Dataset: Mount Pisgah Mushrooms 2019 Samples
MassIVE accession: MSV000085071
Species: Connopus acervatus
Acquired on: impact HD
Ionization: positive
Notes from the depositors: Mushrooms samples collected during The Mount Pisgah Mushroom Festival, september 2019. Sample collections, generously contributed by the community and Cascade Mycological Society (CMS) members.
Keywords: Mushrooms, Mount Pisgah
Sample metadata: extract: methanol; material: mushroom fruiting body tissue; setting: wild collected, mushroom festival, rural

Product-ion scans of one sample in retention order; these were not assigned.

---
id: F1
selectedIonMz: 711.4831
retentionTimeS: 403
MZ: [391.238, 393.254, 321.232, 341.198, 599.503, 359.211, 319.217, 392.240, 343.215, 322.235, 394.258, 417.253, 373.227, 351.244, 600.508, 342.200, 711.487, 395.268, 575.502, 337.255, 360.220, 263.223]
rel: [999, 938, 719, 421, 391, 337, 233, 220, 200, 191, 184, 177, 150, 118, 116, 105, 97, 93, 75, 75, 74, 73]

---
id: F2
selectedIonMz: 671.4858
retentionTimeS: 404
MZ: [671.486, 341.199, 319.215, 349.226, 373.226, 669.471, 342.203, 375.241, 374.229, 343.213, 350.229, 320.218, 321.230, 351.242, 317.197, 359.208, 668.455, 575.502, 318.197, 335.207, 637.442, 376.246]
rel: [999, 212, 182, 154, 137, 100, 56, 47, 42, 40, 37, 35, 25, 23, 22, 17, 16, 15, 14, 14, 12, 11]

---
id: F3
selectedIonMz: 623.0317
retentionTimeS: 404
MZ: [623.031, 540.003, 477.986, 558.016, 475.988, 393.961, 455.981, 413.971, 415.963, 331.942, 541.004, 351.949, 289.930, 621.424, 457.982]
rel: [999, 826, 265, 218, 189, 168, 148, 118, 118, 102, 86, 81, 66, 50, 48]

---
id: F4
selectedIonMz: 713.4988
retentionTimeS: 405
MZ: [393.254, 394.257, 343.214, 713.498, 599.502, 391.238, 600.508, 321.231, 575.506]
rel: [999, 243, 168, 105, 99, 52, 48, 46, 42]

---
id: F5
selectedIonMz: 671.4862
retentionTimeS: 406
MZ: [671.485, 669.473, 341.200, 349.225, 351.243, 373.226, 319.215, 321.232, 335.210, 343.215, 374.229, 342.205, 333.232, 333.192, 352.244, 350.232, 317.198, 335.250, 575.503, 375.243, 336.209, 303.220]
rel: [999, 472, 332, 285, 229, 229, 190, 169, 150, 145, 86, 84, 70, 61, 60, 58, 57, 54, 53, 47, 46, 44]

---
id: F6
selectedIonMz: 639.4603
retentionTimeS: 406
MZ: [319.214, 343.214, 321.232, 320.217, 344.218, 322.235, 341.200, 317.196, 265.164, 639.458, 301.202]
rel: [999, 985, 643, 243, 220, 166, 120, 59, 59, 54, 50]

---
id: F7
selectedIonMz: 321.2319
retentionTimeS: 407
MZ: [123.055, 179.123, 265.166, 321.232, 135.056, 109.038, 266.170, 137.072, 124.058, 303.220, 180.127, 95.057, 121.075, 247.153, 149.073]
rel: [999, 775, 716, 579, 151, 141, 101, 91, 87, 82, 74, 65, 54, 43, 43]

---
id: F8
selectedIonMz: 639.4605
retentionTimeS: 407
MZ: [343.215, 319.213, 321.231, 344.217, 320.217, 322.234, 301.202]
rel: [999, 883, 547, 219, 186, 127, 56]

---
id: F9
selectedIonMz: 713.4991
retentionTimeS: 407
MZ: [393.254, 394.257, 343.215, 395.262, 713.497]
rel: [999, 265, 128, 41, 40]

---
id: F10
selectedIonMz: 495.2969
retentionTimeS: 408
MZ: [495.296, 337.261, 493.330, 493.360, 475.164, 192.022, 209.059, 154.985, 493.221, 235.112, 492.333, 179.047, 98.955, 321.222, 295.149, 172.997, 208.094, 197.059, 345.148, 356.208, 211.085]
rel: [999, 182, 90, 79, 76, 66, 66, 66, 64, 63, 62, 50, 47, 47, 45, 42, 42, 40, 40, 40, 40]

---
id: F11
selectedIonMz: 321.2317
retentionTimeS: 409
MZ: [179.123, 123.055, 321.231, 180.127, 265.166, 109.038, 135.056]
rel: [999, 239, 191, 112, 93, 71, 48]

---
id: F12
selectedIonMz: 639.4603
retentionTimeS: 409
MZ: [319.213, 343.215, 321.231, 320.217, 344.217, 322.235, 301.203]
rel: [999, 816, 356, 211, 190, 82, 54]

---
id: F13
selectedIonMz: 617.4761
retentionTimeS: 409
MZ: [615.459, 617.474, 319.212, 540.005, 321.229, 335.209, 477.986, 558.015, 614.443]
rel: [999, 893, 222, 160, 109, 102, 67, 53, 48]

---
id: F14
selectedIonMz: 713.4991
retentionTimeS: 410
MZ: [393.254, 394.258, 321.231, 575.506, 599.507, 343.215, 713.503, 417.257, 319.215, 600.509, 711.482, 395.272, 341.197, 391.238, 576.504, 263.223]
rel: [999, 319, 220, 196, 195, 157, 134, 121, 115, 91, 86, 64, 60, 54, 54, 49]

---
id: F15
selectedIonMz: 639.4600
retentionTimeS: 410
MZ: [319.213, 343.214, 321.231, 320.217, 344.218, 301.201, 322.235]
rel: [999, 582, 253, 208, 135, 62, 54]

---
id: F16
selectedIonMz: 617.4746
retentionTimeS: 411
MZ: [617.474, 615.459, 319.214, 540.005, 321.228, 335.211, 558.020, 477.984, 393.966, 320.216, 475.986, 455.980, 322.234, 615.578]
rel: [999, 632, 196, 140, 112, 86, 55, 53, 43, 37, 34, 29, 29, 27]

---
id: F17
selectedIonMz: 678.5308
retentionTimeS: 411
MZ: [321.231, 343.214, 322.235, 361.226, 344.218]
rel: [999, 473, 235, 194, 71]

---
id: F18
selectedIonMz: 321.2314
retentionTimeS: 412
MZ: [179.123, 123.055, 265.166, 321.231, 109.038, 180.126, 135.056, 137.072, 266.169, 95.057, 303.220]
rel: [999, 572, 347, 325, 119, 110, 100, 53, 44, 41, 41]

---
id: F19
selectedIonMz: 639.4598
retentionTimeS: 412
MZ: [319.213, 343.214, 321.231, 320.217, 301.202, 344.218, 322.234]
rel: [999, 430, 263, 212, 140, 91, 58]

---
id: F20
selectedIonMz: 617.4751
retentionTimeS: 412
MZ: [615.461, 617.475, 540.002, 319.213, 393.961, 321.228, 335.209, 615.580, 477.990, 558.017, 475.984, 455.986, 614.445, 413.971, 415.963, 343.212]
rel: [999, 955, 306, 233, 168, 162, 161, 151, 110, 102, 75, 59, 54, 50, 46, 41]

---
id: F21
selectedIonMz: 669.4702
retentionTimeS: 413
MZ: [341.199, 373.225, 667.456, 669.470, 349.226, 351.241, 319.214, 342.201, 331.178, 343.213, 350.229, 374.232, 639.461, 321.232, 352.245, 335.208, 320.220, 317.196, 622.026, 347.207, 333.194, 375.241]
rel: [999, 751, 747, 660, 646, 501, 373, 250, 199, 192, 180, 154, 137, 134, 119, 107, 95, 93, 72, 70, 60, 57]

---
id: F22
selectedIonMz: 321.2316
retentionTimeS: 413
MZ: [179.123, 123.055, 321.231, 265.166, 109.037, 180.127, 135.056]
rel: [999, 424, 260, 221, 111, 108, 78]

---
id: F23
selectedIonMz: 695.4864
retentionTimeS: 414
MZ: [677.475, 357.231, 678.478, 343.215, 695.483, 335.248, 341.195, 321.234, 599.503, 358.235, 365.199, 344.216, 600.509, 679.483, 597.486, 322.235, 377.222, 342.201, 319.217, 373.228, 693.472, 598.490]
rel: [999, 563, 536, 474, 439, 411, 381, 339, 330, 169, 135, 131, 128, 102, 101, 100, 89, 83, 71, 65, 65, 64]

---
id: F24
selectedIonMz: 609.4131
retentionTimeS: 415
MZ: [609.412, 335.249, 443.269, 357.230, 343.214, 336.252, 607.470, 444.274, 358.233, 179.122, 291.182, 289.166, 337.257, 344.214, 606.462, 303.220, 321.232, 122.071, 331.178, 275.149]
rel: [999, 391, 196, 150, 127, 80, 48, 43, 37, 32, 27, 23, 23, 21, 20, 19, 17, 17, 17, 16]

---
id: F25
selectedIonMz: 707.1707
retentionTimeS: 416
MZ: [707.171, 321.229, 705.528, 319.216, 357.058, 351.243, 355.061, 356.065, 361.020, 335.246, 431.078, 322.231, 299.050, 373.091, 223.048, 491.366, 300.054, 359.020, 704.508, 286.994, 391.238, 337.267]
rel: [999, 90, 71, 53, 52, 37, 31, 25, 25, 24, 23, 21, 18, 18, 15, 14, 13, 13, 13, 13, 13, 12]

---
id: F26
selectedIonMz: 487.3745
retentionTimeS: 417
MZ: [321.232, 179.123, 322.234, 180.126, 273.171, 487.375, 344.261]
rel: [999, 469, 213, 70, 59, 47, 41]

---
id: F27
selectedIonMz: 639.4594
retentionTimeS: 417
MZ: [317.198, 319.213, 343.214, 321.232, 318.201, 359.210, 344.217, 320.218, 322.233]
rel: [999, 286, 246, 245, 199, 57, 55, 53, 45]

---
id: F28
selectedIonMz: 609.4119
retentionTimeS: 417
MZ: [609.414, 335.249, 321.231, 357.233, 343.216, 607.469, 607.406, 606.579, 606.474, 358.239, 335.083, 322.237, 336.254, 289.164, 293.197, 344.217, 607.587, 606.519, 105.044, 235.190, 282.265, 197.059]
rel: [999, 317, 225, 201, 159, 126, 113, 87, 79, 78, 62, 58, 58, 52, 50, 49, 43, 43, 42, 40, 38, 36]

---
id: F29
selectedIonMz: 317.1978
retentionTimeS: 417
MZ: [179.122, 123.055, 265.165, 135.056, 109.038, 137.073, 95.057]
rel: [999, 563, 404, 108, 92, 58, 41]

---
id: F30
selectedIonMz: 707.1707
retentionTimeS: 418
MZ: [707.168, 321.231, 705.529, 337.264, 322.236, 509.359, 357.062, 389.220, 531.400, 333.231, 319.214, 613.484, 355.060, 431.082, 551.328, 365.193, 337.226, 351.245, 391.239, 343.211, 704.480, 359.209]
rel: [999, 723, 430, 226, 216, 122, 119, 88, 82, 78, 74, 66, 65, 64, 60, 60, 59, 58, 56, 54, 53, 53]

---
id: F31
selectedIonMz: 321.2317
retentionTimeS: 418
MZ: [123.055, 265.166, 179.123, 321.231, 135.056, 109.038, 266.169, 137.072, 303.220, 124.058, 95.056, 180.127, 121.075, 119.059, 107.057]
rel: [999, 740, 585, 488, 144, 135, 92, 88, 81, 72, 64, 63, 55, 51, 47]

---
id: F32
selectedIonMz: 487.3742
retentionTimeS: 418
MZ: [321.231, 179.123, 322.235, 235.189, 265.165, 485.359, 429.292]
rel: [999, 353, 247, 235, 125, 75, 42]

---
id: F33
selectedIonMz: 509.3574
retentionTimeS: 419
MZ: [509.357, 235.190, 343.215, 179.124, 236.195, 256.248, 275.148, 507.428]
rel: [999, 725, 192, 145, 112, 76, 51, 31]

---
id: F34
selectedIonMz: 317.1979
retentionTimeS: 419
MZ: [123.055, 179.123, 265.166, 135.055, 109.038, 137.072, 303.220, 121.075, 119.059, 107.058, 95.056, 149.073, 133.076, 247.154, 81.040, 205.141, 93.041]
rel: [999, 703, 649, 200, 117, 111, 93, 77, 72, 70, 70, 66, 66, 62, 54, 43, 43]

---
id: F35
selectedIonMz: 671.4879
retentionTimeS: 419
MZ: [671.487, 349.225, 351.241, 669.469, 668.460, 393.252, 350.229, 319.214, 343.215, 352.243, 321.232, 373.227, 335.211, 353.260, 639.461, 341.197, 279.219, 261.208, 344.218, 320.217, 375.249, 531.336]
rel: [999, 630, 479, 273, 190, 184, 176, 167, 163, 130, 120, 83, 69, 55, 54, 46, 41, 39, 39, 36, 36, 34]

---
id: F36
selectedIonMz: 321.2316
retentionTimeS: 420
MZ: [123.055, 179.123, 265.165, 321.231, 135.056, 109.037, 266.169, 180.126, 137.072, 124.058, 95.057, 303.220, 121.075, 107.058, 149.074]
rel: [999, 740, 655, 438, 148, 139, 98, 93, 79, 73, 71, 62, 46, 44, 41]

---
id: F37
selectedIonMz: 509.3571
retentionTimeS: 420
MZ: [235.189, 509.356, 236.194, 343.214, 179.123, 507.330, 344.221, 256.248, 275.150]
rel: [999, 858, 196, 191, 158, 51, 48, 46, 44]

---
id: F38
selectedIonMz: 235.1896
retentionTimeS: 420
MZ: [179.122, 123.055, 109.037, 135.055, 180.126, 122.048, 235.188]
rel: [999, 319, 185, 149, 121, 64, 49]

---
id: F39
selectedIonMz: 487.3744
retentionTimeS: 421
MZ: [321.231, 235.190, 265.163, 322.235, 179.124, 485.358, 429.291, 123.055, 359.211, 236.189, 139.089, 430.300, 385.303, 303.222, 299.188, 266.169, 180.128]
rel: [999, 442, 289, 255, 247, 211, 104, 97, 86, 85, 64, 59, 51, 47, 47, 44, 42]

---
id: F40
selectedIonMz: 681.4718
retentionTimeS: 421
MZ: [321.231, 343.215, 361.227, 365.197, 322.235, 333.231, 344.219, 387.244, 341.199, 679.459, 349.229, 319.215, 373.226, 622.029, 337.227, 363.242, 362.228, 681.467, 388.245, 366.201, 359.211, 342.200]
rel: [999, 827, 288, 258, 243, 187, 165, 165, 159, 154, 152, 120, 107, 98, 75, 66, 64, 64, 58, 56, 55, 54]

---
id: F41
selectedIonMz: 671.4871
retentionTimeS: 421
MZ: [671.487, 349.224, 669.471, 319.213, 351.241, 375.242, 343.213, 393.251, 350.229, 639.463, 320.218, 335.208, 641.469, 333.196, 352.240, 321.231, 373.226, 353.261, 341.198, 376.251, 337.266, 640.466]
rel: [999, 99, 87, 65, 60, 40, 24, 22, 21, 18, 18, 14, 12, 11, 10, 9, 9, 7, 7, 6, 6, 6]

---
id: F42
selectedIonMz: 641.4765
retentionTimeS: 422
MZ: [319.215, 321.231, 343.214, 320.219, 322.233, 641.480, 359.212, 265.167, 179.123, 344.217, 639.462, 389.298, 341.202, 377.294, 263.150, 177.106, 463.336, 318.205]
rel: [999, 890, 264, 230, 174, 140, 134, 126, 84, 82, 77, 76, 64, 45, 44, 44, 41, 40]

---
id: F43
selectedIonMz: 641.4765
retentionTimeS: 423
MZ: [321.230, 319.216, 343.214, 322.233, 320.219, 265.166, 641.476, 344.218, 179.123, 177.107, 389.298, 263.150, 341.199]
rel: [999, 846, 530, 219, 193, 130, 123, 117, 70, 53, 47, 43, 41]

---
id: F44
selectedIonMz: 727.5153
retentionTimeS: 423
MZ: [727.514, 341.199, 373.227, 276.255, 405.253, 342.202, 709.503, 377.258, 374.228, 406.259, 321.233, 391.235, 710.513, 548.503, 272.243, 725.505, 531.492, 277.259, 695.483, 530.491, 368.310, 343.210]
rel: [999, 459, 240, 130, 125, 106, 78, 62, 58, 41, 35, 35, 35, 34, 32, 31, 30, 29, 28, 27, 27, 26]

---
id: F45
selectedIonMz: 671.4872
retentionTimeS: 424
MZ: [669.471, 671.484, 349.224, 351.241, 319.214, 639.461, 393.253, 333.193, 350.228, 640.460, 335.210, 343.214, 321.231, 641.466, 352.246, 359.212, 341.197, 373.227, 375.245, 389.223, 336.211, 335.246]
rel: [999, 964, 730, 360, 280, 264, 201, 154, 149, 119, 118, 111, 106, 83, 82, 76, 75, 67, 61, 53, 52, 51]

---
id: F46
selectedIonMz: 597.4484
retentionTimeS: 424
MZ: [597.447, 319.215, 317.197, 320.216, 321.232, 318.202, 319.176, 299.184, 301.207, 315.177, 595.425]
rel: [999, 306, 84, 65, 37, 16, 16, 15, 13, 12, 12]

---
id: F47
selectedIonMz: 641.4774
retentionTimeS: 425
MZ: [319.215, 321.230, 320.218, 343.214, 322.235, 341.198, 641.476, 265.165, 263.150, 179.122, 639.460, 377.297]
rel: [999, 471, 227, 141, 118, 93, 85, 81, 63, 57, 50, 41]

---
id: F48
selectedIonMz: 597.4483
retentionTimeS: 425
MZ: [319.215, 597.449, 317.198, 321.230, 279.220, 320.219, 595.427, 177.109, 282.265, 261.208, 318.199, 311.286, 280.227, 315.183, 263.157, 135.056, 133.079]
rel: [999, 959, 254, 243, 197, 147, 86, 63, 59, 53, 51, 48, 45, 45, 44, 41, 40]

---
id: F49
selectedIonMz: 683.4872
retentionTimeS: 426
MZ: [387.243, 333.232, 388.246, 355.217, 334.236, 341.197, 683.487, 319.216, 373.225, 343.215, 365.260]
rel: [999, 412, 228, 134, 103, 77, 65, 59, 43, 42, 40]

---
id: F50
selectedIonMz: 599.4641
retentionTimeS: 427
MZ: [599.464, 319.214, 597.450, 320.217, 321.230, 317.197, 105.042, 177.107, 263.152, 322.235, 122.070]
rel: [999, 260, 70, 65, 50, 28, 19, 14, 14, 11, 10]

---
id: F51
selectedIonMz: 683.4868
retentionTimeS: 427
MZ: [387.242, 333.233, 683.486, 388.247, 341.198, 373.227, 355.216, 334.234, 405.254, 319.212, 321.235, 621.445, 343.216, 356.216, 279.224, 651.460, 681.278, 406.253, 357.234, 599.467, 320.220, 349.226]
rel: [999, 765, 342, 316, 297, 287, 225, 173, 135, 115, 103, 88, 84, 66, 65, 62, 62, 59, 54, 53, 53, 53]

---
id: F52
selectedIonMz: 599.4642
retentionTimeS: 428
MZ: [599.464, 319.214, 320.217, 597.449, 105.042, 321.228, 317.199]
rel: [999, 170, 33, 21, 10, 9, 8]

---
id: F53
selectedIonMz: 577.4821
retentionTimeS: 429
MZ: [279.219, 280.221, 261.206, 109.074, 95.057, 121.075, 81.041, 123.091, 139.088, 135.092, 173.110, 243.197, 101.043, 137.108, 195.120, 149.108, 147.095, 262.208, 209.135, 187.127, 574.492, 119.060]
rel: [999, 209, 164, 159, 144, 138, 137, 129, 94, 93, 79, 77, 73, 70, 69, 69, 65, 63, 63, 57, 55, 50]

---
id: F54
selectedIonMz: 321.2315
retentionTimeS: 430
MZ: [179.123, 123.055, 265.165, 321.231, 135.056, 180.127, 109.038, 266.170, 95.057, 124.058, 303.220, 137.072, 193.140]
rel: [999, 599, 383, 369, 111, 108, 96, 50, 50, 47, 47, 44, 40]

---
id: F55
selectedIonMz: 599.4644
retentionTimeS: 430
MZ: [599.464, 319.213, 320.217, 317.197, 597.450, 105.042, 122.070, 321.221]
rel: [999, 750, 137, 111, 95, 65, 37, 33]

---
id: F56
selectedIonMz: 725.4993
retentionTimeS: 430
MZ: [405.254, 341.199, 406.258, 373.227, 342.203, 276.256, 321.231, 374.231, 343.213]
rel: [999, 535, 271, 205, 145, 92, 84, 60, 41]

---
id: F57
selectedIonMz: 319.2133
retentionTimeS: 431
MZ: [179.123, 123.055, 265.165, 109.037, 180.126, 135.057]
rel: [999, 431, 182, 108, 81, 80]

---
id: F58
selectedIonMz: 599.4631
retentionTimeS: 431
MZ: [599.463, 319.213, 320.215, 597.449, 317.197, 301.201]
rel: [999, 397, 77, 49, 21, 19]

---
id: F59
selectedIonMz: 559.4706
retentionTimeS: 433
MZ: [557.482, 279.217, 135.089, 499.292, 123.015, 181.064, 149.074, 557.337, 96.060, 557.407, 241.014, 131.059, 109.074, 209.059, 500.282, 151.086, 137.108, 95.054, 349.123, 211.074, 184.874, 123.058]
rel: [999, 677, 645, 549, 510, 482, 447, 425, 400, 400, 397, 390, 376, 372, 365, 340, 326, 312, 308, 298, 294, 287]

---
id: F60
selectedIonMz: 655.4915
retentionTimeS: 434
MZ: [655.491, 319.214, 282.266, 638.607, 337.264, 375.240, 303.221, 653.474, 264.254, 300.277, 333.232, 639.616, 338.268, 620.599, 335.246, 320.216, 283.265, 376.248, 265.239, 304.220, 301.201, 359.248]
rel: [999, 68, 47, 41, 31, 30, 28, 25, 21, 20, 17, 15, 13, 12, 11, 11, 10, 9, 9, 8, 8, 8]

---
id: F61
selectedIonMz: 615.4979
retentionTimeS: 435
MZ: [615.498, 597.486, 359.210, 135.094, 109.074, 121.078, 523.447, 341.199, 503.371, 133.074, 175.131, 199.129, 95.054, 613.428, 541.462, 273.208, 161.111, 337.263, 145.077, 119.058, 319.220, 613.531]
rel: [999, 195, 148, 110, 85, 80, 79, 78, 72, 71, 71, 71, 68, 67, 67, 65, 60, 57, 55, 54, 54, 54]

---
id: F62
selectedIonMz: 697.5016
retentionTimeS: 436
MZ: [343.214, 377.257, 697.503, 378.261, 679.493, 344.219, 680.495]
rel: [999, 999, 505, 254, 246, 227, 131]

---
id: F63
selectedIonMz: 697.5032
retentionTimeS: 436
MZ: [377.258, 343.214, 697.504, 378.262, 344.218, 679.497, 680.496, 321.231]
rel: [999, 964, 318, 304, 226, 132, 71, 46]
